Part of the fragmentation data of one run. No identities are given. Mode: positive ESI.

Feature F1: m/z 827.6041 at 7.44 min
10-100%	529.3476 825.5903 827.6028
0-10%	109.0737 319.2134 530.3497 531.3611 653.4736 655.4971 677.4564 824.5703 824.6227

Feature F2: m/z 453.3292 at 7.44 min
10-100%	81.0397 95.0561 109.0728 111.0889 121.0759 187.0176 188.0195 450.3919 453.3288
0-10%	107.0589 119.0567 123.0905 133.0795 137.1102 149.1092 223.0791 350.3699 402.3555 411.3592 420.3742 432.4114 433.4283 451.2643 451.4052 451.4759

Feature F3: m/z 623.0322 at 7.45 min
10-100%	331.9453 393.9648 413.9711 415.9677 455.9832 475.9922 477.9846 540.0046 541.0077 558.0141 623.0320
0-10%	287.9366 289.9315 290.9170 291.9288 311.9373 329.9503 351.9514 353.9482 373.9572 395.9608 457.9760 478.9822 621.4481

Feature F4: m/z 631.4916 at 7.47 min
10-100%	629.4771 631.4903
0-10%	193.0993 313.2634 317.1995 319.2137 331.2101 333.2273 351.2393 352.2595 355.0598 373.2272 375.2428 376.2481 433.3025 434.3108 628.4658 628.5494

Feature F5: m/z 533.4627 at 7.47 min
10-100%	531.4446 533.4628
0-10%	81.0401 84.0499 97.0733 123.0906 151.1283 169.0764 191.0845 262.2402 282.2661 490.4605 530.4673 531.3853

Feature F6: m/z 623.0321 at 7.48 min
10-100%	331.9440 393.9636 413.9710 415.9672 455.9833 475.9890 477.9855 540.0037 558.0142 623.0320
0-10%	269.9229 287.9359 289.9304 291.9284 311.9374 333.9422 351.9515 353.9475 373.9559 395.9617 457.9767 478.9817 541.0063 559.0191 621.4479

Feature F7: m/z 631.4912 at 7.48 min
10-100%	629.4764 631.4916
0-10%	313.2630 317.1966 319.2125 373.2278 375.2411 433.3009 434.3096 628.4920 628.5433

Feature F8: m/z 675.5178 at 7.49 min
10-100%	673.5004 675.5193
0-10%	95.0558 107.0578 109.0742 123.0927 124.0604 125.0695 147.0940 151.0896 155.0841 209.0625 221.1021 229.1286 231.1533 237.0918 264.2626 277.1998 300.2780 335.2122 336.2088 341.2967 383.2414 391.2386 392.2455 395.2403 491.3760 503.3642 505.3463 535.3854 545.3773 662.6068 672.3950 672.4916 672.5758 672.6099

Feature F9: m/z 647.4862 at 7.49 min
10-100%	335.2083 645.4775 647.4867
0-10%	93.0401 95.0594 109.0748 135.0961 137.1095 149.1093 163.1266 171.0773 195.0854 207.0803 211.0420 221.0975 223.0742 235.0806 235.1145 249.0941 251.1182 301.1996 313.2611 317.1996 318.1940 321.2441 351.1944 391.2361 407.2706 422.3548 467.3685 507.3526 628.4836 631.4857 644.4531 644.5208 645.3563

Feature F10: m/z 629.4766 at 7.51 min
10-100%	629.4751
0-10%	93.0397 109.0742 123.0174 130.0258 135.0918 149.1093 181.0658 183.1003 205.1064 221.0990 223.0472 261.2039 277.2001 299.0466 300.2749 313.2641 314.2697 317.1965 318.2010 319.2159 335.2124 335.2482 337.2278 355.0583 371.0959 373.2272 375.2480 376.2425 377.3124 411.3624 433.3071 434.3060 626.4369 626.5124 627.4876

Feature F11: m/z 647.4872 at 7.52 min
10-100%	335.2086 645.5127 647.4877
0-10%	95.0562 109.0741 123.0169 135.0911 138.0054 139.0076 147.0918 149.1093 195.0796 207.0803 211.0399 225.0540 235.0782 295.1407 313.2631 319.2167 336.2083 391.2330 392.2282 394.2622 395.2461 407.2756 467.3618 477.3598 478.3719 507.3574 519.3626 520.3640 521.3775 626.4952 631.4919 644.4946 645.4020

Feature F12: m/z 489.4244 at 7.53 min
10-100%	487.4084 489.4243

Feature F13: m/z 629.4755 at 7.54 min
10-100%	317.1980 629.4758
0-10%	109.0739 135.0902 149.1066 150.0420 175.0928 193.0983 223.0457 239.2163 299.0508 303.2176 313.2587 317.1609 318.2038 319.2155 320.2166 331.2108 335.2064 337.2327 344.2115 355.0595 356.0624 359.0210 373.2274 374.2316 375.2387 376.2455 411.3612 433.3000 612.5207 626.0427 626.4882 626.5675 627.4964

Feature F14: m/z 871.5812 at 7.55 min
10-100%	533.2532 592.2668 593.2733 594.2786 715.4737 771.5117 869.6231 871.5801
0-10%	249.0953 323.1408 534.2570 595.2870 602.3742 673.4629 686.4720 716.4852 772.5167 773.5144 868.6029 868.6422 869.6899

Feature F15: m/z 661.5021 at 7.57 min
10-100%	661.5019
0-10%	95.0554 109.0724 155.0869 166.0710 173.0981 193.1021 195.1206 198.1096 221.0984 222.0976 235.1139 249.0955 313.2647 349.2260 350.2287 351.2365 363.2327 383.2370 405.2585 406.2591 439.1935 489.4175 491.3705 495.2612 507.3668 508.3661 551.3199 562.4095 631.4888 632.4960 644.5188 658.4813 658.5376 659.3737 659.4985

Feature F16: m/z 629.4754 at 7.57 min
10-100%	317.1986 629.4760
0-10%	123.0905 165.0958 166.0757 173.1048 223.0481 245.1367 303.2181 313.2645 318.2002 319.2086 333.1911 335.2054 349.2246 353.2660 355.0627 371.2123 373.2256 374.2323 612.5043 626.4990 626.6357 627.3967 627.4941

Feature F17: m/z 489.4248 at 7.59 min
10-100%	487.4088 489.4242

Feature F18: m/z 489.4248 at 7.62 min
10-100%	487.4087 489.4238

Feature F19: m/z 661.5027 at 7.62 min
10-100%	349.2263 661.5031
0-10%	109.0727 133.0757 147.0932 155.0851 193.1010 195.0807 203.1224 221.0969 235.0803 235.1154 237.0954 249.0941 313.2609 314.2629 350.2312 351.2397 352.3810 383.2372 405.2541 406.2577 407.2626 491.3618 495.2643 507.3665 508.3659 533.3788 551.3232 561.4069 631.4929 632.5032 658.5015 659.3810 659.4720 659.5259

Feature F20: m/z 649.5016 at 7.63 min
10-100%	211.0388 519.3644 520.3661 631.4899 647.4817 649.4967
0-10%	138.0061 139.0117 139.0885 198.0327 207.0824 223.1146 230.0240 263.1113 313.2627 335.2494 407.2702 435.3041 449.3203 478.3562 479.4437 507.3614 508.3646 521.3696 632.4933 646.5105

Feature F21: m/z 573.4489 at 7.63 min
10-100%	317.1980 318.2046 319.2144 573.4476
0-10%	95.0568 109.0742 123.0911 125.9925 139.0863 195.0829 201.1070 287.1508 320.2182 411.3598 473.3571 554.4492 570.4469 570.5389 571.3854 571.4294 571.4703 571.5239

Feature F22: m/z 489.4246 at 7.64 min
10-100%	487.4090 489.4243

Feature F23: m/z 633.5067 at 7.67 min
10-100%	631.4918 633.5059
0-10%	319.2151 321.2308

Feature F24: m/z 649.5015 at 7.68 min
10-100%	519.3618 520.3661 647.4821
0-10%	139.0856 203.1231 207.0828 234.1695 263.1133 313.2641 407.2730 468.3517 495.2599 507.3658 521.3699 551.3245 607.3915 631.4856 646.5231 647.3918

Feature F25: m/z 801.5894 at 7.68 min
10-100%	633.5086 799.5745 801.5876
0-10%	95.0585 109.0722 173.0951 184.0540 249.1336 277.2001 279.2171 293.2001 317.1996 335.2115 463.3310 489.3504 491.3664 505.3585 507.3702 519.3591 523.3654 543.3329 545.3463 546.3436 563.3550 629.4704 630.4814 631.5012 634.5111 635.5168 647.4581 673.4663 782.6000 783.5745 785.5901 797.5664 798.5657

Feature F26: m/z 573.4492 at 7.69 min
10-100%	81.0393 95.0555 109.0749 125.9901 245.2108 313.2568 317.1992 319.2131 320.2195 570.5153 570.5956 571.4337 571.5093 573.4429
0-10%	67.0214 123.0880 135.0956 177.1091 207.1568 263.2339 264.2305 311.2816 318.1987 410.3706 428.3858 471.4209 571.3668

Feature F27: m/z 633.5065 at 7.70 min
10-100%	631.4910 633.5062
0-10%	319.2139 630.3758

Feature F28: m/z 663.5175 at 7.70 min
10-100%	661.5014 663.5181
0-10%	67.0210 99.0214 109.0735 137.0700 173.0964 193.1011 195.0825 225.0623 235.0818 237.0952 249.0925 250.1688 251.1118 313.2652 349.2278 350.2272 351.2429 352.2438 352.3869 383.2375 395.1760 405.2556 406.2512 407.2726 439.1977 491.3707 492.3728 495.2651 507.3676 551.3256 607.3835 660.4645 660.5269 661.3511

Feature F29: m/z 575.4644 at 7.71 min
10-100%	319.2137 320.2183 573.4478 575.4635
0-10%	81.0386 95.0557 109.0734 111.0502 123.0909 125.9900 133.0768 137.1095 151.1264 177.1469 239.2193 240.2242 263.2251 313.2661 317.1982 515.4066 572.4825 573.3169

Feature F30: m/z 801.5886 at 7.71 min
10-100%	633.5071 798.5629 799.5774 801.5876
0-10%	109.0778 123.0917 125.0727 137.0729 151.0901 167.0865 184.0538 211.0760 279.2156 335.2075 383.2372 467.3686 489.3588 491.3729 505.3471 506.3530 507.3659 520.3667 545.3413 611.4612 613.4900 627.4542 629.4767 630.4907 631.4858 632.4919 634.5089 635.5076 675.4485 782.5734 787.5736 797.5581

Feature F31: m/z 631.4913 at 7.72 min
10-100%	629.3732 631.4904
0-10%	313.2631 314.2658 319.2147 320.2167 321.2310 337.2622 349.2272 375.2426 377.2614 575.4978 628.5074 629.4757 629.5542

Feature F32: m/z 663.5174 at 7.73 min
10-100%	351.2427 495.2639 661.4902 661.5358 663.5173
0-10%	109.0741 125.0710 133.0767 137.0756 137.1089 195.0811 203.1191 235.0775 249.0947 251.1149 311.2907 313.2623 314.2662 349.2215 352.2478 383.1389 383.2421 405.2554 407.2718 408.2723 411.3535 433.3153 439.1989 491.3626 496.2634 551.3267 607.3964 608.3914 631.5098 660.5278 661.3572

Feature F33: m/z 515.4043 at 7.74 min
10-100%	256.2502 283.2525 483.3786 484.3810 512.5035 515.4042
0-10%	81.0386 95.0558 97.0732 107.0584 119.0600 123.0912 125.0712 133.0759 228.2168 253.1833 257.2552 274.2643 284.2570 444.3715 485.3852 494.4917 512.4390 513.4221 513.5017

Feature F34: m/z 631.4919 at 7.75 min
10-100%	629.3726 631.4915
0-10%	313.2644 314.2658 319.2144 320.2185 321.2316 337.2665 375.2436 376.2450 377.2595 629.4766 629.5419

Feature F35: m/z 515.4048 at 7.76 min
10-100%	483.3787 484.3818 515.4047
0-10%	123.0908 256.2474 283.2500 471.4176 485.3942 501.3900 512.5029 513.4226 513.5082

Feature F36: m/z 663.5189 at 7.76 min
10-100%	351.2429 495.2636 660.5239 661.4904 661.5355 663.5179
0-10%	109.0743 147.0946 155.0851 209.0972 213.1012 221.1021 232.1540 249.0936 251.1067 313.2624 352.2446 352.3836 383.1339 383.2401 405.2148 405.2543 407.2701 410.3687 411.3646 439.2021 491.3748 496.2686 551.3282 552.3348 600.5078 607.3888 608.3899 660.4677 661.3427 661.4066

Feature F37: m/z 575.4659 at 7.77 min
10-100%	81.0396 319.2125 572.5046 573.4600 573.5143 575.4623
0-10%	93.0409 109.0738 119.0606 121.0748 124.0628 126.0697 181.0643 313.2628 349.1904 446.3904 513.4664 554.4557 572.5597 573.2913 573.3373 573.4130

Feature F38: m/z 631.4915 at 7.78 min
10-100%	319.2153 631.4914
0-10%	313.2645 320.2172 321.2280 375.2433 376.2448 377.2594 629.3733 629.5132

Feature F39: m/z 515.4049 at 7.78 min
10-100%	483.3772 484.3809 515.4044
0-10%	95.0561 123.0929 256.2509 283.2520 471.4091 485.3823 512.5021 513.4246

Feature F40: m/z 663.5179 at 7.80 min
10-100%	351.2425 495.2608 551.3273 607.3895 660.5263 661.5326 663.5167
0-10%	109.0745 147.0941 177.1061 191.0938 203.1214 208.1199 215.1214 221.0983 229.1317 249.0954 251.1118 311.2859 313.2643 319.2132 352.2497 352.3828 363.2442 383.2404 404.3151 407.2741 408.2822 410.3716 439.1980 496.2704 513.3975 552.3256 608.3994 643.5181 660.5960

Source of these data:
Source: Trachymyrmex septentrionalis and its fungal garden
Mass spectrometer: impact HD
Sample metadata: chamber: bottom; material: fungus garden; latitude and longitude as deposited: 39.71 N, 74.66 W; extract: dichloromethane:methanol 2:1
Title: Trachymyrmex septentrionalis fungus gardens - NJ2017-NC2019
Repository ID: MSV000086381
